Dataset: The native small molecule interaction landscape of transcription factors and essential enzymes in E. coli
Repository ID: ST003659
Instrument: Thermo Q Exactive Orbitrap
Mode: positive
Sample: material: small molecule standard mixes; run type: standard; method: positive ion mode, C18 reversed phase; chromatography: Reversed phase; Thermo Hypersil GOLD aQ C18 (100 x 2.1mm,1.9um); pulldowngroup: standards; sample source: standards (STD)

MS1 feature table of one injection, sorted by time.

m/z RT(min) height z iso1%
399.252 4.95 8.7e4 - -
427.178 4.95 6.4e4 - -
373.259 4.95 6.0e4 - -
413.145 4.95 2.2e4 - -
309.152 4.97 3.2e4 - -
256.235 4.97 2.6e4 - -
365.270 4.97 2.3e4 - -
496.092 4.99 5.9e4 - -
308.259 4.99 3.1e4 - -
257.194 4.99 2.4e4 - -
241.198 4.99 2.2e4 - -
206.167 5.00 2.9e5 1 12
339.290 5.00 4.1e4 - -
379.247 5.00 3.3e4 - -
339.198 5.00 2.3e4 - -
519.145 5.02 1.4e5 1 35
464.375 5.02 4.7e4 - -
273.222 5.02 3.4e4 - -
305.211 5.02 2.5e4 - -
183.175 5.02 2.4e4 - -
453.861 5.02 2.4e4 - -
275.201 5.02 2.1e4 - -
257.212 5.04 5.6e4 - -
297.205 5.04 4.7e4 - -
310.238 5.06 1.5e5 - -
181.086 5.06 9.8e4 - -
315.194 5.06 7.2e4 - -
311.241 5.06 6.0e4 - -
313.237 5.06 3.7e4 - -
349.274 5.06 2.9e4 - -
295.153 5.06 2.3e4 - -
275.164 5.08 4.5e4 - -
342.215 5.08 3.9e4 - -
255.215 5.08 2.5e4 - -
251.976 5.08 2.5e4 - -
224.952 5.08 2.0e4 - -
304.300 5.09 1.7e5 1 25
253.217 5.09 1.2e5 - -
257.151 5.09 1.1e5 - -
252.196 5.09 8.3e4 - -
269.211 5.09 6.3e4 - -
247.227 5.09 4.6e4 - -
357.300 5.09 4.6e4 - -
335.095 5.09 3.5e4 - -
299.201 5.09 2.1e4 - -
351.252 5.11 1.2e5 1 21
383.188 5.11 4.3e4 - -
395.279 5.11 3.3e4 - -
226.952 5.13 1.8e5 - -
243.138 5.13 1.5e5 - -
323.220 5.13 7.0e4 - -
244.228 5.13 2.9e4 - -
416.215 5.13 2.4e4 - -
331.217 5.13 2.3e4 - -
429.249 5.13 2.1e4 - -
387.147 5.15 2.0e5 - -
258.243 5.15 1.7e5 - -
287.222 5.15 1.6e5 - -
304.249 5.15 1.2e5 - -
259.170 5.15 4.0e4 - -
273.206 5.15 3.1e4 - -
437.226 5.15 2.9e4 - -
371.228 5.15 2.4e4 - -
263.164 5.15 2.0e4 - -
358.197 5.17 1.5e5 - -
226.159 5.17 7.6e4 - -
409.257 5.17 4.1e4 - -
369.264 5.17 3.6e4 - -
334.171 5.17 2.5e4 - -
293.230 5.17 2.3e4 - -
425.215 5.19 3.2e5 1 21
403.234 5.19 2.3e5 - -
329.160 5.19 1.4e5 - -
361.223 5.19 5.2e4 - -
335.167 5.19 3.0e4 - -
185.081 5.19 2.9e4 - -
387.275 5.19 2.8e4 - -
401.290 5.19 2.2e4 - -
457.244 5.19 2.1e4 - -
282.280 5.20 1.8e5 1 20
235.206 5.20 7.1e4 - -
298.275 5.20 4.0e4 - -
280.235 5.20 3.0e4 - -
245.175 5.20 2.7e4 - -
363.252 5.20 2.3e4 - -
339.179 5.20 2.1e4 - -
738.444 5.22 8.0e4 - -
228.269 5.22 4.8e4 - -
285.290 5.22 3.8e4 - -
331.226 5.22 3.7e4 - -
325.256 5.22 3.4e4 - -
301.216 5.22 3.2e4 - -
369.282 5.22 3.1e4 - -
331.115 5.22 2.5e4 - -
227.164 5.22 2.1e4 - -
347.185 5.22 1.9e4 - -
319.226 5.24 7.1e4 - -
264.196 5.24 4.9e4 - -
435.310 5.24 2.8e4 - -
178.123 5.24 2.5e4 - -
383.296 5.26 1.4e5 1 31
401.306 5.26 9.9e4 - -
214.217 5.26 4.7e4 - -
329.212 5.26 3.8e4 - -
226.098 5.26 3.7e4 - -
300.290 5.26 2.7e4 - -
330.337 5.26 2.1e4 - -
261.185 5.28 1.1e5 - -
248.238 5.28 6.1e4 - -
423.309 5.28 4.3e4 - -
390.285 5.28 3.8e4 - -
459.310 5.28 2.9e4 - -
346.331 5.28 2.2e4 - -
308.295 5.30 3.9e4 - -
409.294 5.30 3.9e4 - -
369.301 5.30 3.8e4 - -
351.290 5.30 3.2e4 - -
183.138 5.30 3.0e4 - -
316.285 5.30 3.0e4 - -
405.264 5.30 2.4e4 - -
175.148 5.30 2.0e4 - -
223.206 5.31 6.2e4 - -
324.290 5.31 4.7e4 - -
347.295 5.31 3.3e4 - -
385.204 5.33 2.7e4 - -
155.070 5.33 2.3e4 - -
423.346 5.33 2.1e4 - -
660.309 5.33 2.1e4 - -
397.332 5.35 3.8e4 - -
205.123 5.35 2.7e4 - -
349.311 5.35 2.5e4 - -
273.116 5.37 7.2e4 - -
298.347 5.37 6.8e4 - -
287.131 5.37 6.2e4 - -
205.195 5.37 2.9e4 - -
271.209 5.37 2.5e4 - -
203.180 5.37 2.2e4 - -
339.179 5.37 2.1e4 - -
258.280 5.39 2.1e5 1 22
329.269 5.39 7.1e4 - -
372.102 5.39 6.1e4 - -
281.052 5.39 4.5e4 - -
485.113 5.39 4.2e4 - -
429.089 5.39 3.4e4 - -
256.236 5.39 2.9e4 - -
393.280 5.39 2.6e4 - -
321.241 5.40 1.7e5 1 18
311.295 5.40 1.5e5 1 21
299.259 5.40 1.5e5 - -
371.327 5.40 7.7e4 - -
443.242 5.40 7.3e4 - -
421.259 5.40 6.0e4 - -
423.273 5.40 5.7e4 - -
333.278 5.40 5.5e4 - -
383.279 5.40 4.6e4 - -
356.070 5.40 4.1e4 - -
268.264 5.40 4.0e4 - -
283.227 5.40 3.8e4 - -
373.098 5.40 3.4e4 - -
401.290 5.40 2.9e4 - -
453.860 5.40 2.5e4 - -
159.013 5.40 2.3e4 - -
279.094 5.40 2.1e4 - -
794.433 5.42 1.8e5 1 43
379.320 5.42 4.6e4 - -
323.257 5.44 1.1e5 - -
361.238 5.44 6.2e4 - -
464.296 5.44 4.5e4 - -
307.226 5.44 4.2e4 - -
177.993 5.44 4.1e4 - -
401.232 5.44 3.2e4 - -
226.952 5.46 2.7e5 - -
225.043 5.46 2.5e5 - -
335.096 5.46 2.1e5 - -
241.038 5.46 1.3e5 - -
239.059 5.46 1.1e5 - -
227.023 5.46 1.1e5 - -
224.063 5.46 8.4e4 - -
399.215 5.46 8.2e4 - -
430.915 5.46 7.5e4 - -
362.927 5.46 6.7e4 - -
225.061 5.46 6.3e4 - -
343.305 5.46 5.4e4 - -
158.964 5.46 4.9e4 - -
239.077 5.46 4.6e4 - -
226.042 5.46 3.6e4 - -
339.217 5.46 3.0e4 - -
193.131 5.46 2.7e4 - -
328.321 5.46 2.6e4 - -
319.263 5.46 2.3e4 - -
238.078 5.48 6.2e4 - -
379.283 5.48 3.9e4 - -
193.970 5.48 2.7e4 - -
231.175 5.48 2.5e4 - -
405.264 5.50 3.6e5 1 28
251.047 5.50 2.6e5 - -
450.322 5.50 1.4e5 - -
507.206 5.50 1.3e5 1 24
505.189 5.50 1.3e5 - -
422.291 5.50 1.1e5 - -
459.273 5.50 6.7e4 - -
590.427 5.50 6.6e4 - -
452.339 5.50 6.6e4 - -
502.375 5.50 6.1e4 - -
546.401 5.50 5.7e4 - -
458.349 5.50 5.0e4 - -
272.259 5.50 4.8e4 - -
438.324 5.50 3.5e4 - -
397.294 5.50 3.2e4 - -
295.153 5.50 3.0e4 - -
441.322 5.50 2.8e4 - -
150.027 5.50 2.6e4 - -
335.183 5.50 2.4e4 - -
203.107 5.50 2.3e4 - -
634.454 5.51 6.0e4 - -
678.480 5.51 5.0e4 - -
722.506 5.51 4.4e4 - -
285.279 5.51 4.3e4 - -
277.143 5.51 3.9e4 - -
766.533 5.51 3.2e4 - -
269.138 5.51 3.2e4 - -
449.325 5.51 2.8e4 - -
402.340 5.51 2.6e4 - -
269.175 5.51 2.3e4 - -
243.175 5.53 5.8e4 - -
363.289 5.53 5.7e4 - -
355.320 5.53 3.0e4 - -
303.232 5.55 6.0e4 - -
269.230 5.55 3.6e4 - -
268.155 5.55 2.3e4 - -
180.102 5.55 2.3e4 - -
328.276 5.57 4.4e4 - -
350.267 5.57 3.3e4 - -
249.222 5.57 2.7e4 - -
250.087 5.59 9.6e4 - -
167.034 5.59 8.0e4 - -
232.076 5.59 6.8e4 - -
283.283 5.59 3.7e4 - -
282.251 5.59 3.3e4 - -
285.243 5.60 2.6e5 1 20
325.236 5.60 2.1e5 - -
380.338 5.60 9.0e4 - -
303.253 5.60 7.5e4 - -
381.337 5.60 7.4e4 - -
363.325 5.60 4.6e4 - -
367.247 5.60 2.7e4 - -
423.347 5.60 2.6e4 - -
233.190 5.60 2.5e4 - -
197.081 5.60 2.5e4 - -
424.364 5.62 3.5e5 1 26
600.469 5.62 2.9e5 1 34
429.319 5.62 2.3e5 1 23
644.496 5.62 1.9e5 1 38
327.272 5.62 1.8e5 - -
385.294 5.62 1.4e5 1 21
473.346 5.62 1.4e5 1 27
688.522 5.62 1.2e5 1 39
517.372 5.62 8.5e4 - -
407.337 5.62 7.2e4 - -
561.398 5.62 5.8e4 - -
285.225 5.62 4.8e4 - -
211.206 5.62 4.7e4 - -
451.364 5.62 4.7e4 - -
327.202 5.62 4.5e4 - -
605.424 5.62 4.1e4 - -
273.185 5.62 3.7e4 - -
639.166 5.62 3.7e4 - -
383.188 5.62 3.6e4 - -
437.289 5.62 3.6e4 - -
776.575 5.62 3.5e4 - -
358.286 5.62 3.0e4 - -
393.298 5.64 1.4e5 1 27
732.548 5.64 6.8e4 - -
343.284 5.64 6.5e4 - -
335.294 5.64 4.7e4 - -
254.248 5.64 4.1e4 - -
267.232 5.66 5.3e4 - -
425.235 5.66 3.0e4 - -
361.311 5.66 2.8e4 - -
177.164 5.66 2.7e4 - -
442.302 5.68 2.9e4 - -
411.310 5.68 2.8e4 - -
349.236 5.68 2.7e4 - -
304.300 5.68 2.7e4 - -
428.338 5.70 1.4e5 - -
336.327 5.70 7.3e4 - -
297.243 5.71 1.4e5 - -
275.259 5.71 1.2e5 - -
341.268 5.71 1.2e5 - -
242.248 5.71 9.5e4 - -
319.285 5.71 9.4e4 - -
301.216 5.71 5.5e4 - -
289.252 5.71 4.3e4 - -
158.964 5.71 4.3e4 - -
377.305 5.71 3.8e4 - -
286.274 5.73 7.2e4 - -
497.279 5.73 7.2e4 - -
413.290 5.73 6.2e4 - -
419.235 5.73 5.7e4 - -
361.254 5.73 5.1e4 - -
352.321 5.73 4.0e4 - -
463.341 5.73 3.3e4 - -
375.326 5.73 3.1e4 - -
405.264 5.75 3.4e5 1 24
715.197 5.75 9.4e4 1 46
422.290 5.75 8.8e4 - -
575.223 5.75 3.9e4 - -
275.237 5.75 3.5e4 - -
425.288 5.77 1.6e5 - -
420.333 5.77 1.4e5 - -
381.280 5.77 1.4e5 - -
403.306 5.77 7.7e4 - -
309.242 5.77 4.5e4 - -
273.221 5.77 2.9e4 - -
270.251 5.77 2.7e4 - -
481.818 5.77 2.5e4 - -
171.138 5.79 1.1e5 - -
465.357 5.79 4.7e4 - -
451.342 5.79 3.6e4 - -
660.535 5.79 3.2e4 - -
737.231 5.80 2.2e5 1 42
682.364 5.80 1.6e5 1 47
668.348 5.80 1.1e5 - -
695.360 5.80 9.4e4 - -
407.314 5.80 8.2e4 - -
313.256 5.80 3.7e4 - -
179.143 5.80 3.0e4 - -
268.272 5.80 2.6e4 - -
279.195 5.80 2.6e4 - -
371.102 5.82 3.2e5 1 28
280.264 5.82 1.9e5 1 25
356.070 5.82 6.0e4 - -
257.190 5.82 5.4e4 - -
349.310 5.82 4.6e4 - -
519.142 5.82 3.7e4 - -
283.247 5.82 3.3e4 - -
381.262 5.82 3.2e4 - -
389.341 5.82 3.0e4 - -
309.169 5.82 2.9e4 - -
315.253 5.84 1.8e5 - -
337.235 5.84 1.3e5 - -
896.480 5.84 8.0e4 - -
259.191 5.84 5.3e4 - -
576.375 5.84 4.8e4 - -
581.331 5.84 3.5e4 - -
299.295 5.84 3.2e4 - -
283.175 5.86 1.0e5 - -
365.268 5.86 7.0e4 - -
377.229 5.86 6.1e4 - -
327.202 5.86 5.5e4 - -
371.228 5.86 5.3e4 - -
407.352 5.86 4.0e4 - -
487.361 5.87 2.8e5 1 27
355.283 5.87 2.2e5 1 22
237.222 5.87 1.1e5 - -
575.413 5.87 1.0e5 - -
746.563 5.87 9.9e4 1 43
311.257 5.87 9.4e4 - -
271.206 5.87 7.8e4 - -
277.216 5.87 6.1e4 - -
357.299 5.87 5.3e4 - -
333.300 5.87 5.0e4 - -
790.590 5.87 4.4e4 - -
219.211 5.87 4.3e4 - -
335.221 5.87 4.2e4 - -
223.133 5.87 3.6e4 - -
358.286 5.87 3.2e4 - -
349.273 5.87 3.0e4 - -
339.289 5.87 2.9e4 - -
367.210 5.87 2.9e4 - -
249.258 5.87 2.8e4 - -
658.511 5.89 3.1e5 1 40
399.309 5.89 2.9e5 1 25
394.353 5.89 2.3e5 - -
377.326 5.89 1.9e5 1 23
702.537 5.89 1.8e5 1 42
531.387 5.89 1.4e5 1 33
332.332 5.89 7.7e4 - -
465.379 5.89 7.6e4 - -
350.327 5.89 6.1e4 - -
619.440 5.89 5.9e4 - -
415.254 5.89 4.4e4 - -
509.405 5.89 4.2e4 - -
363.271 5.89 3.3e4 - -
421.353 5.91 1.3e5 - -
403.248 5.91 1.2e5 - -
297.261 5.91 1.0e5 - -
789.720 5.91 6.2e4 - -
253.253 5.91 5.2e4 - -
457.257 5.91 4.0e4 - -
391.321 5.91 3.1e4 - -
423.347 5.91 3.0e4 - -
300.290 5.93 1.0e5 - -
287.237 5.93 4.7e4 - -
251.237 5.93 4.6e4 - -
433.368 5.93 3.6e4 - -
177.164 5.93 3.2e4 - -
338.342 5.95 2.2e5 1 27
259.242 5.95 6.0e4 - -
319.263 5.95 3.4e4 - -
